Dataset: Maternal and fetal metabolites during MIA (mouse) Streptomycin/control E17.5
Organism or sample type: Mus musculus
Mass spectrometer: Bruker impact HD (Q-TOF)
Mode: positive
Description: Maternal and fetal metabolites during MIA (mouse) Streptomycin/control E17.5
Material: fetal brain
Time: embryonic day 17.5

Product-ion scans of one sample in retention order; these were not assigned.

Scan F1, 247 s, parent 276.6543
83.084 36
85.102 30
104.106 82
135.115 36
136.930 100
163.956 32
196.927 38
199.978 41
207.020 35
214.937 48
216.981 38
231.933 53
237.996 35
252.967 67

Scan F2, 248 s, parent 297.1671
85.098 24
131.001 22
158.039 32
165.010 23
174.030 23
184.075 44
196.931 39
214.920 22
214.940 24
256.008 35
274.019 38
276.143 21
277.161 100
286.159 27

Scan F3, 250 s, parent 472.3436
79.056 4
85.019 5
88.077 4
95.086 7
107.086 4
117.067 4
119.087 5
141.170 4
235.171 9
341.305 4
423.273 4
450.189 5
470.278 5
472.347 100

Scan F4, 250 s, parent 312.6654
131.090 54
139.031 57
149.006 77
149.058 98
167.041 100
172.955 59
180.949 57
184.067 95
228.980 96
255.231 77
256.237 66
268.154 93
277.158 100
286.183 70

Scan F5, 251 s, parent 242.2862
85.099 3
127.150 2
139.076 2
159.078 3
169.983 2
172.113 5
183.104 2
186.127 2
194.134 4
195.142 2
200.939 2
201.011 3
209.097 2
242.286 100

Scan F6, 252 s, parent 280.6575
81.068 26
95.084 31
106.052 27
118.923 31
125.002 37
154.945 31
184.074 89
209.163 29
228.992 26
240.101 100
241.106 28
242.291 37
269.135 29
271.875 28

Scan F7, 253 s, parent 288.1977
91.053 5
139.076 5
148.115 100
153.092 7
167.141 11
178.983 5
195.152 11
199.061 5
230.116 6
242.188 5
286.216 5
286.284 13
286.315 9
288.198 36

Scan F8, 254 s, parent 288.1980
94.066 16
100.080 15
113.061 11
139.009 15
145.102 14
148.112 100
178.986 12
210.975 13
240.064 15
240.107 15
265.255 19
270.179 17
274.142 12
288.201 86

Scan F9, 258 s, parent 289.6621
81.069 36
125.000 41
148.116 100
152.047 25
167.147 36
184.075 33
202.163 27
207.096 23
240.100 69
242.200 23
246.281 30
256.010 55
265.254 34
281.167 25

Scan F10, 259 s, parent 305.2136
79.051 10
152.070 15
153.093 11
153.186 10
157.105 13
161.098 14
179.124 10
184.067 17
217.195 9
263.202 42
281.169 13
290.170 47
301.163 9
305.209 100

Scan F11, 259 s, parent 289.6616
132.080 43
148.111 100
149.119 46
162.136 42
184.072 68
191.067 53
202.165 48
204.046 49
212.956 48
214.945 53
237.991 41
256.005 42
272.200 53
280.144 46

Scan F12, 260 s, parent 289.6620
104.108 44
121.104 41
136.933 45
146.097 35
147.109 36
148.115 35
180.961 36
184.076 68
240.101 100
255.041 41
255.998 76
273.815 48
280.125 48
288.132 38

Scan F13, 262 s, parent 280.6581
104.107 100
149.008 39
158.070 34
163.019 31
172.955 41
180.963 62
184.077 77
198.970 51
210.965 37
216.984 35
228.979 63
238.299 38
252.003 30
279.094 30

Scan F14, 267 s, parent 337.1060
141.061 12
177.016 10
192.988 11
203.111 10
263.242 12
278.093 10
281.245 16
296.200 10
305.667 9
321.282 11
331.005 9
335.143 10
335.219 10
337.104 100

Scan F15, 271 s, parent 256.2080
107.087 6
143.075 6
146.084 6
170.912 6
172.115 6
184.117 14
185.133 8
197.168 6
199.114 6
199.138 9
213.146 6
215.169 6
227.168 12
256.207 100

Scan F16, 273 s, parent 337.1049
89.994 17
97.094 12
128.062 12
179.035 13
202.085 10
214.163 11
216.981 12
259.115 12
274.882 12
295.223 10
319.232 11
335.150 12
335.226 11
337.105 100

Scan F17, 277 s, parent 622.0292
177.114 4
196.927 4
204.976 4
243.941 4
283.022 21
331.955 6
393.978 4
435.997 4
522.172 4
540.016 8
558.010 5
593.368 4
620.359 4
622.026 100

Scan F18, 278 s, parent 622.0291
184.073 9
192.007 5
272.923 5
276.970 5
283.020 10
289.943 6
341.305 10
342.311 8
349.961 5
540.008 6
600.744 5
612.975 5
614.385 5
622.026 100

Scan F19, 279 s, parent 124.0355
80.048 23
84.958 31
124.038 100

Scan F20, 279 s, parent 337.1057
99.969 11
156.082 10
162.092 9
168.085 15
171.051 13
231.845 10
248.107 16
262.897 12
290.986 12
294.830 9
312.964 13
313.141 16
335.115 9
337.106 100

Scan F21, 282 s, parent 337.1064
116.998 9
121.104 8
133.081 10
151.061 8
156.102 7
167.015 9
205.927 6
266.147 7
271.096 9
278.283 6
312.124 9
331.225 10
335.138 10
337.104 100

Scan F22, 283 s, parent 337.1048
77.005 12
137.097 9
171.071 9
205.057 9
228.059 12
274.003 9
283.146 17
286.023 14
294.134 13
306.702 9
319.277 9
319.321 9
335.128 9
337.108 100

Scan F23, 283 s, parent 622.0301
184.076 9
254.928 8
274.936 6
287.952 10
291.286 6
329.960 6
333.949 9
343.197 5
351.961 7
352.290 6
475.993 9
477.986 7
620.420 7
622.030 100

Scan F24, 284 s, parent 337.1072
149.099 8
151.076 10
152.052 8
185.049 8
212.027 8
229.995 11
283.150 14
287.956 8
307.240 7
312.017 9
317.309 7
335.231 8
335.308 8
337.106 100

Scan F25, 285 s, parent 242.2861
123.079 7
131.050 8
144.057 7
189.113 8
199.960 7
222.921 10
242.289 100

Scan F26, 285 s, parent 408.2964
81.070 24
86.099 15
98.986 22
136.043 54
149.137 21
163.019 17
185.051 17
191.180 16
224.105 15
343.198 100
344.199 23
355.197 18
361.207 44
408.292 33

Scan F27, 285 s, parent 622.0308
125.134 3
165.026 4
184.076 4
265.009 5
283.021 12
323.264 3
341.308 6
413.974 3
415.982 4
428.215 4
443.258 3
540.003 5
553.235 4
622.030 100

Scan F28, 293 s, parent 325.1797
88.041 37
97.063 13
106.049 12
167.042 12
172.952 16
210.961 16
231.973 14
267.079 13
291.173 23
292.138 15
303.147 13
312.156 15
314.659 19
325.179 100

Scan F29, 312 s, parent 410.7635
86.096 19
125.003 13
131.019 12
163.015 14
169.025 17
303.192 16
310.313 12
331.212 29
343.193 100
344.202 21
361.206 59
363.225 12
409.254 14
410.768 79

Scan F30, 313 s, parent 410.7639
133.068 7
163.015 9
181.028 9
184.080 13
209.134 8
271.156 10
310.318 18
331.218 19
343.196 100
344.198 18
361.129 7
361.203 66
379.305 9
410.766 52

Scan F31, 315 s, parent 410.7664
86.094 9
152.958 9
163.018 20
269.986 11
303.186 13
310.313 16
331.220 17
343.195 100
344.204 18
361.208 62
362.205 14
381.754 10
393.250 16
410.764 90

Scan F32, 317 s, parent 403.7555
86.097 16
119.088 16
136.933 25
169.027 42
184.073 15
199.107 18
216.003 24
303.186 33
331.215 36
337.165 15
343.196 84
344.198 34
361.215 37
403.755 100

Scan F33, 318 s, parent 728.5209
86.096 5
146.983 18
184.075 100
523.473 6
545.452 12
669.448 9
725.522 4
726.009 5
728.517 52

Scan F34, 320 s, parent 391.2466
86.060 5
125.003 3
166.066 3
285.173 3
295.224 4
303.191 16
304.189 6
331.215 16
372.750 6
373.249 6
381.754 12
382.254 4
389.272 4
391.249 100

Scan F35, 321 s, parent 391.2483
86.094 4
221.280 4
303.186 32
313.199 5
331.217 19
339.203 4
349.233 5
372.753 5
373.248 5
381.757 13
382.251 4
389.242 4
389.274 5
391.245 100

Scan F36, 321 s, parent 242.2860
169.084 9
200.204 7
201.037 4
225.094 7
225.221 8
242.289 100

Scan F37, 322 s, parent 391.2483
86.064 6
163.018 5
184.077 4
303.186 22
313.209 14
314.211 4
331.220 20
372.749 5
373.253 11
381.709 5
381.752 18
382.260 8
389.273 4
391.247 100

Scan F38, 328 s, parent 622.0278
228.913 7
237.755 6
254.931 9
410.781 8
421.738 6
457.997 5
458.857 5
464.140 5
469.037 5
478.330 13
540.001 6
578.989 6
619.359 10
622.031 100

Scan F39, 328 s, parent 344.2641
155.094 7
163.076 6
193.170 6
240.274 18
255.214 6
265.269 6
283.263 26
284.273 9
300.787 7
306.200 5
306.813 7
322.292 5
342.338 34
344.265 100

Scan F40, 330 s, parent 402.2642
167.082 41
178.037 34
258.048 33
303.180 54
311.236 47
313.210 65
319.148 35
321.210 42
331.218 84
337.165 35
339.221 42
343.192 65
381.749 100
400.310 35

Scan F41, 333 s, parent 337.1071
149.096 12
175.133 9
185.976 14
198.136 7
199.031 10
210.100 8
228.922 14
255.056 9
259.152 9
262.090 11
276.751 11
284.091 8
297.068 11
337.108 100

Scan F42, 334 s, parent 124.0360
80.049 100
91.028 45
96.043 28

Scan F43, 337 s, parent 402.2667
228.967 39
303.192 42
313.198 44
321.213 74
329.664 47
331.216 75
332.217 52
339.181 40
339.223 65
340.228 56
343.191 89
344.194 60
361.206 47
381.750 100

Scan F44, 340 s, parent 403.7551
145.107 62
201.161 39
293.232 49
303.187 43
311.245 81
331.211 35
343.194 57
344.195 59
345.212 44
349.194 38
361.205 57
373.246 36
381.758 57
403.758 100

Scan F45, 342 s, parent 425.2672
85.028 82
169.026 40
239.115 18
329.191 15
331.218 15
344.205 19
361.208 15
369.303 18
403.759 38
404.252 17
423.271 16
423.368 19
423.739 15
425.263 100

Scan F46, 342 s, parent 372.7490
86.096 25
125.000 31
163.015 22
184.074 12
258.017 14
285.176 27
291.977 12
303.187 100
304.194 15
313.206 36
321.194 30
331.221 67
331.662 12
332.217 34

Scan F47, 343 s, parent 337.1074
179.037 11
192.044 12
194.992 6
237.146 9
244.167 9
244.977 17
259.236 14
263.215 6
266.870 8
267.162 7
296.105 11
319.291 17
330.204 9
337.109 100

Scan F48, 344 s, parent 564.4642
128.050 3
182.199 3
184.080 4
221.117 3
265.146 5
270.282 25
321.212 15
411.263 5
450.307 4
478.340 3
561.335 3
561.403 4
561.886 7
564.465 100

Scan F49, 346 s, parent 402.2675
136.936 35
190.965 28
285.176 51
298.270 28
303.187 88
321.210 55
331.216 72
339.226 100
343.195 75
344.199 43
346.184 30
381.753 42
399.771 39
400.310 40

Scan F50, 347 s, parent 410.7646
86.098 21
163.016 17
192.078 12
249.147 11
303.184 20
331.220 31
343.196 100
344.194 12
345.210 21
361.154 12
361.207 77
362.210 23
381.752 12
382.250 11

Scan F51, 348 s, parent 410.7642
125.001 12
163.016 28
283.281 11
343.194 100
343.786 8
344.197 19
361.208 47
362.209 18
373.257 15
381.238 11
381.757 24
390.751 11
408.358 10
410.763 61

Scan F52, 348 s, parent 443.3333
86.099 3
143.093 4
163.020 4
172.992 4
223.115 7
261.134 6
276.977 4
361.201 3
399.101 3
408.773 6
409.484 3
423.378 4
441.218 3
443.334 100

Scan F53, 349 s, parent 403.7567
136.935 37
303.180 41
311.185 17
331.216 21
339.164 19
343.196 76
347.190 16
361.206 46
372.743 25
381.756 58
382.261 33
395.266 19
401.229 26
401.266 100

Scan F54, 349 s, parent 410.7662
86.099 28
163.018 21
181.029 13
184.077 23
303.190 24
331.215 29
339.222 28
343.197 100
344.196 26
361.205 58
362.209 18
381.752 39
390.760 19
410.766 51

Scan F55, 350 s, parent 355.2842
83.084 5
117.075 7
123.119 5
150.137 8
169.104 8
184.989 5
193.154 7
261.063 5
263.239 10
330.967 6
331.315 5
332.301 7
347.766 7
355.282 100

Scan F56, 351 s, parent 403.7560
86.098 26
136.931 25
172.956 26
210.970 23
217.083 27
228.979 82
303.179 23
313.205 27
331.219 81
339.225 46
343.195 68
344.200 44
361.210 100
401.255 44

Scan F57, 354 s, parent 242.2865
147.079 10
242.284 100

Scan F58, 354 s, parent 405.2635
118.915 5
185.044 5
190.966 4
331.215 21
339.220 7
343.198 32
361.206 10
385.754 5
385.985 5
386.291 6
392.223 5
403.690 5
403.757 24
405.265 100

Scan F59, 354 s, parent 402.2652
141.001 25
162.955 24
303.185 39
321.211 28
331.213 62
339.223 100
343.199 34
344.198 26
347.190 25
351.268 24
357.234 42
361.207 45
381.760 33
400.315 27

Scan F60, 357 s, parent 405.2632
136.935 9
154.943 12
246.987 7
303.184 8
311.193 9
331.221 21
339.222 10
343.196 34
344.204 22
361.210 7
362.213 8
385.740 8
403.757 25
405.261 100

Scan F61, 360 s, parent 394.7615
86.096 20
124.998 25
163.015 29
303.186 84
304.187 23
313.211 34
331.218 100
332.136 21
332.221 36
349.233 17
372.748 88
381.755 47
382.259 37
382.750 24

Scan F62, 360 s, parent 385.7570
159.121 19
163.023 20
184.076 35
311.190 100
313.207 30
329.199 30
330.200 25
331.220 89
339.221 34
357.232 24
365.323 34
374.284 21
383.336 18
385.759 53

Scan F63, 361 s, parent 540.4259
169.090 13
197.081 3
236.967 3
264.112 3
270.280 49
271.293 5
272.294 8
288.298 5
297.152 4
349.222 4
352.921 3
450.307 4
493.717 4
540.424 100

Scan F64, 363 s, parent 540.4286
154.057 4
169.087 22
170.094 5
270.282 61
271.281 13
297.177 6
301.231 4
395.758 4
397.327 6
400.279 4
476.312 5
478.339 4
498.454 4
540.423 100

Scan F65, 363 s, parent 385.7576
125.002 26
184.073 24
267.168 20
303.186 33
311.190 87
313.206 34
329.200 100
330.206 17
331.217 89
332.220 24
339.219 86
373.763 22
383.325 20
385.762 86

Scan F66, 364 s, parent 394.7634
86.098 10
285.169 12
303.187 100
304.183 13
313.152 9
313.209 27
321.199 17
331.218 93
372.750 32
381.756 70
382.255 15
382.760 18
391.228 14
392.310 11

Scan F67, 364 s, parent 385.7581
86.096 27
125.001 35
136.929 18
163.018 24
169.110 20
184.075 50
303.191 39
311.192 100
329.201 83
331.218 67
339.220 45
349.228 23
357.228 30
366.327 19

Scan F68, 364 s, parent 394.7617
163.018 15
184.074 11
285.177 32
303.188 100
304.182 13
313.206 45
321.192 12
331.219 92
332.221 24
372.754 20
373.251 24
381.757 69
382.254 31
390.761 18

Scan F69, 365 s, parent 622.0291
123.078 8
245.947 10
313.931 10
329.965 9
378.286 9
393.970 17
469.195 10
540.013 10
543.972 9
558.017 17
567.101 10
601.382 9
619.377 11
622.029 100

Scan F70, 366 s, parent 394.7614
124.999 20
285.177 29
303.187 81
304.193 21
313.208 43
321.203 31
331.218 100
332.220 14
349.231 19
372.744 20
373.253 20
373.752 16
381.758 54
382.254 44

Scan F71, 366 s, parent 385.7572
86.098 24
163.018 23
184.073 20
303.185 39
311.191 54
313.211 60
329.198 38
330.200 15
331.216 100
339.218 27
349.219 21
357.227 23
374.261 19
385.761 43

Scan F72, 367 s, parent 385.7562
125.000 21
184.073 43
240.038 19
303.182 44
311.191 73
313.209 40
314.211 19
329.204 63
331.216 100
332.218 15
339.225 30
340.222 17
374.266 14
385.757 57

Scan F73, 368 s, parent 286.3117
76.038 9
95.087 11
113.059 11
163.913 6
181.989 11
186.128 8
216.136 19
218.137 7
228.096 5
245.016 5
249.256 8
268.271 7
284.208 6
286.311 100

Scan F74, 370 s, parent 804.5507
124.999 8
146.980 10
184.075 100
185.079 12
621.488 16
622.491 6
623.500 6
745.476 12
746.482 5
804.550 61

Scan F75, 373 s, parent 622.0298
184.078 7
229.805 6
244.932 6
245.937 5
247.239 6
261.057 6
311.951 6
471.122 6
475.249 7
550.885 6
558.031 11
591.329 6
619.366 9
622.029 100

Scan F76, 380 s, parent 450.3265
83.085 5
120.009 6
138.022 100
169.024 8
198.044 7
203.037 6
368.175 4
369.204 4
403.754 9
419.248 4
435.707 5
442.220 4
448.303 7
450.326 84

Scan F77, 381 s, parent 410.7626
119.015 13
184.073 15
303.187 15
331.215 30
339.219 17
343.198 100
344.197 11
357.224 15
361.209 47
362.209 18
381.749 17
394.762 12
406.278 13
410.763 71

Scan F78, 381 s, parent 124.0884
84.961 31
124.089 100

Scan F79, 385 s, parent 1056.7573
146.983 16
523.472 10
545.456 9
669.447 14
670.448 5
728.521 100
729.526 43
730.524 11

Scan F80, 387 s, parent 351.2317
92.990 8
137.049 6
141.024 9
187.143 7
189.163 8
195.041 7
237.057 9
258.977 10
273.143 6
313.208 12
313.296 8
331.237 15
349.228 17
351.227 100

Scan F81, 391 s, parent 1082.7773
146.983 16
571.465 7
695.454 10
754.538 100
755.541 36
756.546 17

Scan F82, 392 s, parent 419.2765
163.013 8
245.094 6
285.179 8
303.186 6
312.730 7
331.218 18
332.142 6
333.239 6
339.218 10
372.746 6
381.742 7
387.765 6
399.785 7
419.276 100

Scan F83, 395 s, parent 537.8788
164.022 20
303.186 19
311.187 50
313.202 40
329.200 46
331.215 76
385.757 94
386.252 22
394.759 100
395.257 22
450.301 31
476.313 65
478.329 89
479.333 41

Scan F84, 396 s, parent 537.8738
184.075 13
311.191 34
313.208 30
329.203 27
331.217 34
385.756 73
386.261 41
394.760 100
395.267 17
395.762 19
450.295 17
476.313 41
478.332 43
479.334 19

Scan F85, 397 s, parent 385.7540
86.098 19
181.029 12
184.078 12
253.199 12
303.184 36
311.191 63
313.209 64
329.198 56
330.203 13
331.217 100
332.219 12
339.227 16
343.196 13
385.757 41

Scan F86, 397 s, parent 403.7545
184.075 26
204.989 19
293.181 22
313.203 24
331.225 23
343.200 100
361.208 37
381.757 32
382.252 23
385.267 19
385.763 50
394.759 59
395.263 57
403.759 88

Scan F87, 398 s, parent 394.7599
163.017 14
181.028 17
285.168 19
303.185 78
304.186 26
313.208 46
331.217 100
332.221 14
359.959 15
372.734 16
381.758 31
390.773 17
391.221 18
394.760 19

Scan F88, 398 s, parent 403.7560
136.931 21
190.963 21
223.065 17
303.182 19
311.199 18
331.216 33
339.221 22
343.194 100
344.195 31
361.207 35
385.757 41
394.750 17
395.267 28
403.761 54

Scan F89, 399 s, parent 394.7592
162.945 17
163.009 14
184.072 18
187.022 14
188.999 14
303.192 40
304.187 14
313.210 21
331.220 100
337.909 15
367.202 15
372.746 24
381.753 47
391.230 15

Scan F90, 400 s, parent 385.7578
86.097 15
163.014 19
303.183 22
311.188 70
313.206 44
314.205 14
329.200 47
331.215 100
332.227 20
339.222 17
349.227 14
357.238 15
374.273 13
385.754 43

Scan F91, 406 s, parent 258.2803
83.090 57
91.056 62
95.084 40
168.131 40
177.171 100
189.176 67
197.019 41
221.222 43
235.128 59
240.204 40
